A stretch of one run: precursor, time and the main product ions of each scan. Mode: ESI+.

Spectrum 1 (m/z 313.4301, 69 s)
mz: 296.678 296.148 295.121 293.990 284.959 279.062 275.959 269.243 267.168 257.222 239.059 238.147 197.147 186.999 151.193 149.053 109.098 100.024
RA: 14 38 17 25 28 16 17 39 19 100 26 21 33 15 24 23 43 21

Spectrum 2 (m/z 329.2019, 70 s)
mz: 316.866 311.983 311.189 310.957 309.900 309.209 284.297 282.929 282.117 272.837 267.272 237.161 231.033 220.084 213.084 198.967 123.159 116.045
RA: 21 24 49 35 30 26 61 67 27 31 22 100 70 25 41 85 33 31

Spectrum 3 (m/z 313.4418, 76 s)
mz: 299.116 297.267 296.993 296.229 285.178 269.022 268.117 253.157 249.147 243.151 215.241 206.147 197.084 169.084 159.082 135.896 130.990 109.089
RA: 81 21 20 100 35 23 39 21 19 50 55 24 25 30 31 27 33 24

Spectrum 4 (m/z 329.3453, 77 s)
mz: 315.108 312.301 311.991 310.948 308.866 308.341 284.095 271.866 271.086 251.296 238.053 237.231 230.967 219.125 199.042 187.074 136.053 122.105
RA: 24 18 21 43 34 23 17 61 20 30 20 20 55 26 100 47 20 41

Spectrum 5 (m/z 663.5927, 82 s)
mz: 647.393 619.305 617.662 608.303 607.327 601.661 599.943 595.334 552.257 551.265 549.270 507.928 497.265 496.150 495.262 407.055 336.081 334.178
RA: 5 6 5 24 100 6 7 6 36 62 6 6 12 7 13 8 13 6

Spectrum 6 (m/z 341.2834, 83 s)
mz: 326.211 324.848 324.266 322.067 321.210 317.834 303.118 285.251 282.147 281.116 266.998 265.316 254.991 247.251 226.053 154.130 140.846 109.069
RA: 63 44 41 46 43 30 38 48 31 53 30 35 46 100 35 29 41 30

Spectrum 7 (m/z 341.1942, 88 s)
mz: 325.190 322.928 322.264 318.024 312.128 305.804 297.082 295.044 285.085 265.235 263.115 236.138 225.116 150.147 137.132 124.867 123.104 117.114
RA: 26 26 40 29 36 38 100 47 27 22 23 50 21 25 22 47 29 27

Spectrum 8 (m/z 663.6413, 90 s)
mz: 646.883 626.716 612.275 608.493 608.303 607.313 605.201 553.305 552.354 552.235 551.273 527.670 496.261 495.286 450.210 424.991 334.230 260.022
RA: 7 7 9 8 40 100 7 13 6 35 91 6 26 24 9 6 14 8

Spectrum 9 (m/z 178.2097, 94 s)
mz: 164.116 158.860 150.038 109.115
RA: 20 100 75 6

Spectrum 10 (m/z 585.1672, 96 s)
mz: 471.069 431.916 430.992 429.157 428.779 428.347 428.062 427.299 426.929 426.663 425.980 409.060 408.053 384.110 382.914 321.040 320.070 280.042
RA: 34 15 19 22 28 43 20 42 51 51 100 73 40 20 17 25 80 18

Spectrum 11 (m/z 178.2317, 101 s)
mz: 159.834 158.995 158.029 150.040 148.022
RA: 31 100 21 33 17

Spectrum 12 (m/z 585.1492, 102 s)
mz: 565.971 558.605 551.459 458.054 433.086 432.335 429.516 429.014 428.345 427.732 427.365 426.883 426.088 425.468 408.085 384.303 321.133 319.975
RA: 47 34 54 40 35 34 56 60 44 60 100 96 37 33 39 36 55 71

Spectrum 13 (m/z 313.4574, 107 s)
mz: 296.267 295.897 294.794 277.244 269.272 267.063 259.147 254.990 239.134 225.054 168.879 165.117 145.022 135.078 133.128 124.033 123.080 109.119
RA: 30 33 62 38 37 66 64 29 43 41 31 38 30 40 54 100 63 97

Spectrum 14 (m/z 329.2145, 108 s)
mz: 319.805 311.834 311.301 311.088 301.991 301.249 300.959 283.183 256.276 252.990 237.201 231.069 230.035 219.137 198.945 173.178 151.147 131.094
RA: 29 28 100 29 57 30 32 34 88 69 65 67 45 68 64 37 32 46

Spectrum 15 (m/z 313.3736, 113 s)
mz: 297.041 296.292 295.928 295.231 293.241 257.216 255.244 254.963 238.054 227.209 211.834 209.042 176.990 171.110 149.147 135.055 131.928 109.069
RA: 65 76 41 64 30 59 39 29 34 30 30 41 37 100 49 95 32 91

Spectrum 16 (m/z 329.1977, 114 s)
mz: 312.276 311.198 310.803 307.850 305.030 292.897 280.331 255.805 255.116 237.153 233.772 230.995 228.959 219.928 219.208 199.019 190.991 136.084
RA: 42 59 19 25 19 27 19 28 51 85 29 75 24 22 49 100 33 38

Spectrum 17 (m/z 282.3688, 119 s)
mz: 266.248 265.214 264.299 263.183 247.210 236.084 196.084 191.151 184.160 181.928 179.928 179.115 177.213 175.209 163.044 157.100 149.134 107.115
RA: 11 47 23 85 100 11 11 16 9 25 8 9 22 10 14 8 12 10

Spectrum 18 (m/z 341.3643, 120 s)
mz: 323.930 323.079 322.256 312.068 311.723 306.018 298.928 296.865 294.272 285.289 265.147 249.928 225.959 218.241 173.068 152.178 111.146 109.130
RA: 52 28 100 29 32 39 38 64 39 81 29 29 31 38 28 34 79 83

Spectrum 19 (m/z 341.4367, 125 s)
mz: 329.147 326.053 324.882 323.149 322.224 322.001 314.084 305.053 297.108 286.053 282.191 266.224 242.272 225.897 225.053 191.053 151.084 129.084
RA: 25 66 54 40 58 34 26 26 34 40 50 100 25 42 51 51 24 29

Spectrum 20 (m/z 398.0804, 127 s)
mz: 392.231 382.161 378.991 378.234 367.241 363.941 363.229 337.211 334.993 323.180 314.266 310.081 271.197 255.022 251.053 164.075 153.147 147.146
RA: 31 36 24 81 21 22 100 54 20 26 34 30 39 24 32 23 25 22

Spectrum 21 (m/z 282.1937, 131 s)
mz: 266.257 265.210 263.249 262.913 247.226 245.266 226.148 181.022 177.183 174.022 170.067 166.903 165.123 149.003 146.959 139.109 135.067 111.039
RA: 40 62 54 11 100 23 10 17 54 16 13 12 25 9 11 14 16 9

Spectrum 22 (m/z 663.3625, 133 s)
mz: 648.272 643.404 630.837 626.498 621.792 616.858 615.962 608.271 607.286 552.327 551.231 550.867 549.199 496.189 495.165 449.179 338.209 336.123
RA: 10 7 8 7 11 9 8 23 77 32 100 7 20 9 23 8 7 13

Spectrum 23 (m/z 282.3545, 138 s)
mz: 271.210 266.189 265.235 264.053 263.175 248.180 247.141 245.150 237.084 191.094 189.147 175.169 162.992 149.059 137.143 135.113 114.053 107.062
RA: 9 11 77 13 29 16 100 16 12 17 10 15 17 10 13 15 10 13

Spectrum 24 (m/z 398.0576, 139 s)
mz: 392.993 381.363 379.084 378.323 373.241 364.255 363.274 351.991 350.133 324.114 310.087 272.165 271.233 269.109 254.227 253.070 198.141 146.085
RA: 37 63 45 63 37 53 100 31 44 33 64 32 91 95 56 39 31 29

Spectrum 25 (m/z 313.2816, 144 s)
mz: 297.047 295.096 294.141 277.304 276.897 271.053 269.053 263.178 257.147 255.038 240.147 239.227 191.178 165.147 151.103 137.130 123.055 109.102
RA: 52 38 100 23 26 52 24 26 38 29 37 31 30 34 36 38 40 23

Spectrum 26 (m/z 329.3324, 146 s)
mz: 313.303 312.145 311.142 309.334 308.028 305.798 305.338 297.144 283.125 257.179 237.119 231.043 208.840 199.024 188.241 165.959 130.022 115.106
RA: 22 18 100 19 20 57 25 20 54 19 35 56 20 48 19 23 33 31

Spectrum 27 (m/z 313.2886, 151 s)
mz: 296.928 296.158 293.168 289.053 277.062 267.174 266.053 258.241 256.001 252.022 228.241 219.089 179.209 166.990 159.129 117.085 109.113 107.990
RA: 37 21 58 25 21 68 49 26 27 40 26 33 23 25 28 23 100 26

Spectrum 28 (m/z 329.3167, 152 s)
mz: 311.981 311.227 310.286 302.131 301.053 292.928 283.206 282.946 268.991 255.194 222.836 207.022 200.207 199.037 187.084 172.147 153.022 131.125
RA: 22 100 51 15 16 69 19 19 38 24 18 18 19 26 23 19 46 42

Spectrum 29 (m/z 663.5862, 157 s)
mz: 645.015 644.107 624.932 618.744 615.901 608.334 607.573 607.282 600.506 552.292 552.091 551.562 551.233 549.273 496.230 495.271 419.022 336.138
RA: 16 13 10 8 9 18 12 100 12 21 17 8 56 8 17 10 9 7

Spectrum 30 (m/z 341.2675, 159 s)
mz: 338.867 325.772 324.092 322.224 321.363 300.897 296.838 295.149 282.272 278.022 267.056 265.211 247.240 244.991 170.178 121.053 110.084 109.070
RA: 40 26 29 100 26 41 45 34 56 26 36 73 56 52 33 32 28 41

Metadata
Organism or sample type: Fungi
Instrument: amaZon X
Preparation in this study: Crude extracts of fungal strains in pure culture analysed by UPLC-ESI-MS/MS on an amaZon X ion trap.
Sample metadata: method: UPLC-ESI-MS/MS, amaZon X; setting: root endosphere isolate; material: crude extract of pure fungal culture
Title: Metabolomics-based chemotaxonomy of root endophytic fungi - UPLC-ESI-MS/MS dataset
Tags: Endophytes, Fungi
Repository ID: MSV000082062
